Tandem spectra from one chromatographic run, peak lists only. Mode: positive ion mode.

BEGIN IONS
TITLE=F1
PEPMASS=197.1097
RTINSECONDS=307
154.051 999
98.031 408
124.087 389
197.109 283
169.112 273
70.031 248
153.043 221
72.047 193
141.114 131
180.082 61
195.095 57
155.055 49
END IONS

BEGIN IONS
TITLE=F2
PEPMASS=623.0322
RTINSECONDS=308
540.004 999
623.032 809
477.985 386
558.015 315
393.963 237
475.989 232
455.983 190
415.966 147
413.970 140
331.944 127
351.951 109
541.006 93
289.931 69
457.978 62
269.924 51
395.959 51
287.935 44
353.946 43
END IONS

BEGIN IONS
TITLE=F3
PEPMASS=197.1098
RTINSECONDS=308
154.051 999
98.031 821
124.085 559
197.108 471
70.031 430
169.112 368
72.048 224
141.115 194
100.047 149
153.044 149
155.056 123
180.081 82
121.006 70
195.094 61
99.035 60
126.053 52
152.082 44
END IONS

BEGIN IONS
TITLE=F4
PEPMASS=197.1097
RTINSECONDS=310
154.051 999
98.031 625
70.032 546
124.086 507
197.109 368
169.112 265
72.048 189
155.058 144
153.043 109
137.048 104
141.113 91
99.031 75
112.000 64
118.039 53
98.945 44
100.047 42
121.051 41
END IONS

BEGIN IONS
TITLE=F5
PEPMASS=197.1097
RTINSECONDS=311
154.051 999
98.031 839
70.031 608
197.109 520
124.086 430
169.113 323
72.048 265
153.043 227
100.047 197
126.053 97
180.081 91
98.944 76
137.085 74
155.056 72
141.114 71
111.998 68
149.084 60
152.083 57
END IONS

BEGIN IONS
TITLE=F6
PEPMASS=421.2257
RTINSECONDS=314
148.989 999
130.976 562
421.224 376
419.173 324
321.133 290
211.125 227
166.999 160
203.023 140
393.962 102
131.979 89
146.957 87
END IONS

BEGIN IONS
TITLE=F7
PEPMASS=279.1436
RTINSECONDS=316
149.000 999
191.071 140
117.043 102
150.003 102
193.085 85
121.003 69
129.049 61
205.083 56
233.118 51
179.066 50
178.059 49
192.074 49
END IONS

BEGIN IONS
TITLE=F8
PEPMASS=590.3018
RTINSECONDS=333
311.282 999
312.286 295
267.068 74
120.052 66
130.975 59
510.340 51
559.022 50
245.075 44
309.190 44
END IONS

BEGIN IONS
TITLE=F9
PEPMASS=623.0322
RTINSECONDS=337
540.004 999
623.032 769
477.986 419
558.015 331
475.990 237
393.964 230
455.984 219
413.971 162
415.966 142
331.944 137
351.952 97
289.931 80
541.006 79
457.980 63
353.947 54
269.923 53
329.949 51
290.914 48
END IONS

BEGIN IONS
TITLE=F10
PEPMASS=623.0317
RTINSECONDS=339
540.004 999
623.032 719
477.985 398
558.015 333
475.990 269
393.964 245
455.983 202
413.971 156
415.967 139
331.943 128
351.951 90
541.007 85
289.931 79
457.980 63
269.923 52
353.948 48
274.919 47
329.948 47
END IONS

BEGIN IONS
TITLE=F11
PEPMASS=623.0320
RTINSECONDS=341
540.004 999
623.032 846
477.986 374
558.015 334
475.990 232
393.964 215
455.983 212
415.966 143
413.971 137
331.943 117
351.950 95
541.006 80
289.930 78
457.977 66
353.946 50
373.957 44
125.966 43
269.924 42
END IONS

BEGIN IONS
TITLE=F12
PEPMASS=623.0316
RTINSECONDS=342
540.004 999
623.032 793
477.985 404
558.015 329
393.963 246
475.989 245
455.984 220
413.971 148
415.967 136
331.943 110
541.006 100
351.952 89
457.979 78
289.931 76
353.947 64
291.927 53
333.941 51
269.924 49
END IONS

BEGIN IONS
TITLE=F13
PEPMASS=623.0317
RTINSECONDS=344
540.005 999
623.032 741
477.986 433
558.015 327
393.964 258
475.990 244
455.983 226
413.971 171
331.944 148
415.967 137
351.951 96
289.932 94
457.977 81
541.006 81
290.915 58
353.947 52
329.947 51
291.927 49
END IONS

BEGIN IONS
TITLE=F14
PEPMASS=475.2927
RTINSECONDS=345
251.032 999
307.098 670
363.165 490
308.103 184
364.166 174
252.036 102
END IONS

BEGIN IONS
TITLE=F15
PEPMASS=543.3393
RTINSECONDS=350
407.234 999
543.338 644
408.239 307
322.174 84
232.115 74
409.239 53
256.250 51
279.144 44
321.163 42
311.283 40
END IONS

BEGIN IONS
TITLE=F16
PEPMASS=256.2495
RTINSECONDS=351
256.249 999
102.062 131
88.045 99
158.132 25
100.046 25
97.035 21
END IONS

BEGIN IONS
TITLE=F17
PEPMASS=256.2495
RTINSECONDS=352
256.249 999
88.046 146
102.063 120
116.081 46
100.045 29
130.096 23
114.065 19
144.114 18
71.054 16
END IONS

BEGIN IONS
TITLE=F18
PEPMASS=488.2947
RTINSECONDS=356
488.294 999
432.230 144
433.233 26
358.155 18
307.096 15
END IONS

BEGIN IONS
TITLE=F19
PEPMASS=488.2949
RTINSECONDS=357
488.294 999
432.231 123
433.234 56
211.128 34
267.031 28
311.278 28
434.239 28
323.087 25
264.114 24
END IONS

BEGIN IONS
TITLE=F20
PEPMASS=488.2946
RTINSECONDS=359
488.294 999
432.233 116
323.099 31
311.291 26
433.231 26
434.243 22
END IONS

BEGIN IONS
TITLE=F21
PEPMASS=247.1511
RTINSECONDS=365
124.062 999
120.054 205
148.064 194
154.050 165
98.030 113
165.091 103
103.024 89
125.066 65
107.031 52
153.042 49
245.113 42
83.032 40
189.093 40
END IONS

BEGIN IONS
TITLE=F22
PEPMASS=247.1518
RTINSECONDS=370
124.061 999
148.063 366
154.050 310
120.055 299
98.029 151
107.032 119
125.063 85
165.093 72
83.028 58
153.045 54
172.093 52
137.047 44
END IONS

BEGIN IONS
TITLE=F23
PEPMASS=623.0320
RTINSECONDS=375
540.005 999
623.031 723
477.986 360
558.015 319
393.964 220
475.990 211
455.983 178
415.966 142
413.972 130
331.944 119
541.007 88
351.951 82
289.931 68
457.978 64
290.916 46
353.948 45
311.938 43
269.923 42
END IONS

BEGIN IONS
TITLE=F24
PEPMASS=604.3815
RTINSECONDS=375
604.381 999
602.365 149
548.317 96
549.321 29
546.303 17
492.258 12
547.305 9
550.324 6
END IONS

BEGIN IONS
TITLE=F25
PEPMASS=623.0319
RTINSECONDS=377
540.004 999
623.032 762
477.985 383
558.015 323
475.990 228
393.964 224
455.982 183
415.965 121
413.971 117
331.944 112
541.007 87
351.952 74
457.979 71
289.931 58
353.946 54
395.961 50
329.947 45
290.916 44
END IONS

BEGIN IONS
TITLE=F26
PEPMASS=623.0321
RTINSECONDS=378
540.004 999
623.032 763
477.985 386
558.015 343
393.964 229
475.989 221
455.983 206
415.966 154
413.970 151
331.943 136
289.932 90
541.004 88
351.951 83
457.977 66
290.916 51
373.955 50
353.945 50
395.958 47
END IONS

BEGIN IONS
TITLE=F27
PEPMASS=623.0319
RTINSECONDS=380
540.004 999
623.031 811
477.986 393
558.015 339
475.990 249
393.963 244
455.984 201
413.971 171
331.944 131
415.966 125
351.951 97
541.006 82
289.931 82
457.979 67
290.916 54
287.935 50
269.924 50
395.961 43
END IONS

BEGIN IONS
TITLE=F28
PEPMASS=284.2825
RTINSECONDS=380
284.283 999
102.061 154
144.112 45
200.181 42
172.146 42
111.054 41
97.070 41
85.073 38
186.167 37
END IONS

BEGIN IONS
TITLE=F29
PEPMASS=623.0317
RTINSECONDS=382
540.004 999
623.032 811
477.985 352
558.014 318
393.963 229
475.989 226
455.983 198
415.966 141
413.970 134
331.944 121
351.951 107
541.006 78
289.932 70
457.978 59
287.935 46
269.924 42
395.958 41
290.916 40
END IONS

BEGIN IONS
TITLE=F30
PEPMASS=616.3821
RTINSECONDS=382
616.380 999
540.004 443
558.014 150
477.984 147
455.982 125
475.991 113
393.964 105
560.318 101
413.972 91
331.944 81
415.964 60
351.950 51
561.327 40
395.959 33
562.328 32
457.981 30
289.934 30
125.965 26
END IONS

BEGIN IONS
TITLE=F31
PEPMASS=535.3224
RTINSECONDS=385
535.322 999
479.257 104
282.262 54
480.259 46
299.295 25
256.246 24
307.104 23
355.068 23
171.042 18
END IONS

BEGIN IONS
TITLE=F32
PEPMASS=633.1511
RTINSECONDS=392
633.150 999
357.058 214
355.061 131
223.047 124
286.995 115
225.041 86
356.061 71
284.995 55
224.047 54
227.028 54
301.052 51
300.056 45
358.056 39
361.015 35
266.983 34
631.473 34
END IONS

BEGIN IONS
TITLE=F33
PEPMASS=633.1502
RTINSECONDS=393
633.151 999
357.059 217
355.060 133
286.996 132
356.060 126
223.046 122
225.028 105
299.050 91
301.049 80
361.018 77
284.996 66
358.062 62
373.093 58
224.049 54
300.050 40
286.000 37
227.026 37
73.014 33
END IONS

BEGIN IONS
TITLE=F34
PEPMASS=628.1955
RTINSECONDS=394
355.061 999
299.051 592
284.997 494
356.063 426
223.047 408
359.019 316
225.026 310
357.058 252
371.092 193
224.048 189
266.988 186
300.049 181
625.038 178
285.999 135
286.998 121
281.037 116
341.009 112
149.022 93
END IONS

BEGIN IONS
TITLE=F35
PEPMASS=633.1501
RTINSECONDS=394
633.150 999
357.059 290
356.064 136
355.062 133
225.028 132
299.052 132
284.998 111
227.025 105
301.046 91
358.063 83
286.996 82
361.015 82
223.047 79
73.014 67
224.046 63
226.029 54
359.055 52
286.001 41
END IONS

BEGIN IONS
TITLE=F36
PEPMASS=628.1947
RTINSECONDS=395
355.062 999
284.996 637
299.050 598
223.047 577
356.062 426
225.027 355
359.021 273
357.059 211
371.093 208
300.051 187
625.034 187
266.985 184
73.014 135
281.039 132
301.047 127
285.998 125
429.083 119
167.034 101
END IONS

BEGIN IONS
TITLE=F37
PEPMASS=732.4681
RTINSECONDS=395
732.469 999
730.453 253
676.403 51
674.390 14
122.070 12
678.417 12
677.398 11
END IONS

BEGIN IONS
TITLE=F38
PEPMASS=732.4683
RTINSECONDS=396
732.468 999
730.453 245
676.405 55
674.383 23
677.409 22
602.329 11
END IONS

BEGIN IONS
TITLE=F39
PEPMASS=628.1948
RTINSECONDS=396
355.061 999
299.049 643
223.046 637
284.997 539
225.026 350
356.064 335
357.059 294
359.020 273
300.050 207
625.038 188
266.985 159
281.039 158
371.097 152
301.050 150
167.036 149
286.000 147
361.020 143
149.022 135
END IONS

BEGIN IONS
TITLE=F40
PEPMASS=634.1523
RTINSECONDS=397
634.147 999
357.054 210
358.056 146
301.047 114
225.044 111
359.058 95
227.027 90
360.025 89
223.049 70
285.994 67
END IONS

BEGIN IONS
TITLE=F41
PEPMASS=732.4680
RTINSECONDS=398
732.467 999
730.453 360
676.402 56
677.401 29
674.386 21
675.387 20
END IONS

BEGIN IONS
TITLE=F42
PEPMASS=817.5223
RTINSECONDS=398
817.524 999
761.441 32
813.510 24
END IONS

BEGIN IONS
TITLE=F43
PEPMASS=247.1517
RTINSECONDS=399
124.061 999
148.064 247
120.054 177
154.050 163
107.032 96
125.066 67
165.090 54
98.032 44
END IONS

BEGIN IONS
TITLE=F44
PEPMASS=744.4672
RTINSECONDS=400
744.470 999
688.403 50
689.410 26
194.985 16
690.416 15
622.033 15
614.341 14
122.068 13
691.430 10
END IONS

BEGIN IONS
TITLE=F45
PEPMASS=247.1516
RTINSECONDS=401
124.061 999
148.063 335
165.092 129
120.055 127
154.050 104
107.032 77
153.042 61
83.030 58
189.093 46
98.032 41
125.066 41
END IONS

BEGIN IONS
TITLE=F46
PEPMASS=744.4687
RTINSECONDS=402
744.467 999
688.403 55
689.406 22
690.425 12
632.342 11
614.342 8
622.027 7
400.197 7
413.258 7
194.985 6
END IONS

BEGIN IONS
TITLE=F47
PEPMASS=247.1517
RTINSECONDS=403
124.061 999
148.064 339
120.054 192
154.054 117
165.090 71
83.029 70
107.032 67
189.092 55
98.031 47
END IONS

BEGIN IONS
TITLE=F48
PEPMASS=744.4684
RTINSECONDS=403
744.469 999
688.406 75
689.410 31
690.414 27
413.255 13
316.143 10
401.216 9
105.043 9
END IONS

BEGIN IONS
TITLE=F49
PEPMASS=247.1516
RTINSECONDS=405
124.061 999
148.064 190
120.054 119
165.092 112
107.032 91
154.051 90
END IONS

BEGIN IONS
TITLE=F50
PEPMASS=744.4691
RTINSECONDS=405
744.467 999
622.033 102
194.980 84
688.410 66
105.042 43
413.261 35
END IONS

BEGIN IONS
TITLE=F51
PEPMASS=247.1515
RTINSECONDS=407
124.061 999
148.064 334
120.054 142
165.092 120
154.051 113
125.065 57
107.032 46
98.029 42
END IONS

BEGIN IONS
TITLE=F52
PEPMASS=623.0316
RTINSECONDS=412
540.004 999
623.032 761
477.985 393
558.015 318
393.963 220
475.990 217
455.982 208
415.967 150
413.970 145
331.944 124
351.952 99
289.931 81
541.005 72
457.978 61
269.923 56
395.960 48
373.956 42
291.927 41
END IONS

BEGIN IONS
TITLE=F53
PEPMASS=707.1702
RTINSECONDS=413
707.170 999
357.060 215
355.061 188
356.063 119
299.050 95
361.018 94
359.019 89
358.055 88
223.047 87
301.051 82
300.055 79
286.994 75
225.044 71
431.081 61
371.090 60
285.999 60
373.090 55
284.996 52
END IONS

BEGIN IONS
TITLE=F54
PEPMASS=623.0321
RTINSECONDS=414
540.004 999
623.032 808
477.985 393
558.015 327
393.964 243
475.989 216
455.982 188
415.966 158
413.971 151
331.944 122
541.006 94
351.952 88
289.930 78
457.979 61
395.961 51
373.956 48
125.966 46
287.937 46
END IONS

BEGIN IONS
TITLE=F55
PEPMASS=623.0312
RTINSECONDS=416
540.004 999
623.031 777
477.985 396
558.015 312
393.963 250
475.990 206
455.982 193
415.966 151
413.971 147
331.945 119
541.006 90
351.952 86
289.931 75
457.979 70
353.947 48
373.956 47
291.927 47
269.924 47
END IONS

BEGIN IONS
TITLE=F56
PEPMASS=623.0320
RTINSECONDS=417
540.004 999
623.031 787
477.985 375
558.016 315
475.990 227
393.963 226
455.982 184
413.970 157
415.967 147
331.943 143
351.951 91
541.007 85
289.931 75
457.978 62
125.966 51
329.948 49
373.955 45
395.958 45
END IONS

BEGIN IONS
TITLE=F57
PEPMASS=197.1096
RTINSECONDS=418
154.052 999
70.032 464
98.032 456
124.086 445
197.110 341
169.112 129
141.113 113
100.048 107
153.042 98
180.084 89
72.047 78
99.034 72
134.072 54
137.046 53
92.027 50
END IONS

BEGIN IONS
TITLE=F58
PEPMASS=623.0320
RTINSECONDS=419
540.004 999
623.031 790
477.985 395
558.015 329
393.964 256
475.989 234
455.983 192
413.971 175
415.967 145
331.943 125
541.006 109
351.951 97
289.931 79
457.978 67
353.946 50
291.927 49
290.915 48
395.959 46
END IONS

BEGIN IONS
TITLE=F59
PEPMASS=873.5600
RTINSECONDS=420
873.558 999
817.498 15
816.488 12
END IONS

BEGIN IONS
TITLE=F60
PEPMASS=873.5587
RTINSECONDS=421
873.559 999
816.501 21
818.505 16
817.490 15
END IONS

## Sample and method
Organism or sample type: Micrococcus sp.
Mass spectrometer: impact HD
Extract: SPE HLB, 100% MeOH elution
Medium: TSB
Material: culture extract of skin isolate
Setting: human skin isolate
Data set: Human Skin Microbiome Isolates
Accession: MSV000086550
